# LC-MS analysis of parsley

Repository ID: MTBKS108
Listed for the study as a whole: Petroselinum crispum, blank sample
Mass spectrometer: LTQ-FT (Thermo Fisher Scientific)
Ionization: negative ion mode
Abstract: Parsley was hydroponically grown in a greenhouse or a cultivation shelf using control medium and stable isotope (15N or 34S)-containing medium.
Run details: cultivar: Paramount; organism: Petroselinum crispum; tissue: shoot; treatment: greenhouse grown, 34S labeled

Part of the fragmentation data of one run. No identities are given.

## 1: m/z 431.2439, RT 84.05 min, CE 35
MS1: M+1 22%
small (0-25%): m/z 147.068, 163.007, 286.327, 301.315, 387.128, 389.040, 414.762, 415.448
large (25-100%): m/z 144.994, 146.011

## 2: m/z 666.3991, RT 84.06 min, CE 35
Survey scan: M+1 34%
small (0-25%): m/z 213.087, 413.300, 480.063, 531.795, 586.770, 622.204, 647.490
large (25-100%): m/z 231.220, 255.266, 452.299

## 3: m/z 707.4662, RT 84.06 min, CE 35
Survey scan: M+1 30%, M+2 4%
small (0-25%): m/z 429.079, 445.429, 447.296, 475.218, 642.938, 661.196, 662.769, 689.261
large (25-100%): m/z 277.231, 279.224

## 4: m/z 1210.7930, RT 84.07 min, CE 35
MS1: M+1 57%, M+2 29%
large (25-100%): m/z 723.330, 1030.421, 1034.453, 1193.000

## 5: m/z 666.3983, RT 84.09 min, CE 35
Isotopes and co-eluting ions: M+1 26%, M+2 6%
small (0-25%): m/z 212.988, 428.394, 570.294, 598.373, 619.959, 622.589, 647.594, 648.258
large (25-100%): m/z 231.077, 452.265

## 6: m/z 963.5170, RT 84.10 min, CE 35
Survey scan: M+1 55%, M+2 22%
small (0-25%): m/z 621.443, 703.558, 733.624, 795.872, 924.869
large (25-100%): m/z 431.003, 817.438, 878.334, 917.046, 943.091

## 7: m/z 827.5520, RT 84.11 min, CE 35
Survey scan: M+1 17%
small (0-25%): m/z 537.162, 605.245, 743.216, 762.968, 765.452, 766.375, 781.455, 783.197, 795.526
large (25-100%): m/z 767.388

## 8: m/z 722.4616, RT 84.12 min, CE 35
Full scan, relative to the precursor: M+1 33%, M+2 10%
small (0-25%): m/z 255.185, 483.091, 484.930, 591.534, 646.297, 676.209, 678.389
large (25-100%): m/z 662.463

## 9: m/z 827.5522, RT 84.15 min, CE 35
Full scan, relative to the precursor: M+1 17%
small (0-25%): m/z 279.255, 761.745, 762.980, 765.678, 783.377, 791.409, 795.680, 809.139
large (25-100%): m/z 766.924, 767.601

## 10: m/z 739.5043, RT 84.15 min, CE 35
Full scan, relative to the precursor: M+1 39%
small (0-25%): m/z 280.275, 459.360, 477.278, 621.505, 630.904, 671.087, 692.939, 718.613, 721.445
large (25-100%): m/z 279.303

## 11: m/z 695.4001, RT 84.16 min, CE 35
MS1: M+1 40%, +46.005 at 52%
small (0-25%): m/z 227.193, 415.243, 441.276, 445.299, 459.370, 461.423, 462.706, 463.348, 677.378
large (25-100%): m/z 630.997

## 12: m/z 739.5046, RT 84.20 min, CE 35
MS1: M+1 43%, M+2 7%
small (0-25%): m/z 459.245, 477.487, 505.252, 545.091, 606.322, 631.013, 631.792, 695.221, 719.895
large (25-100%): m/z 279.331
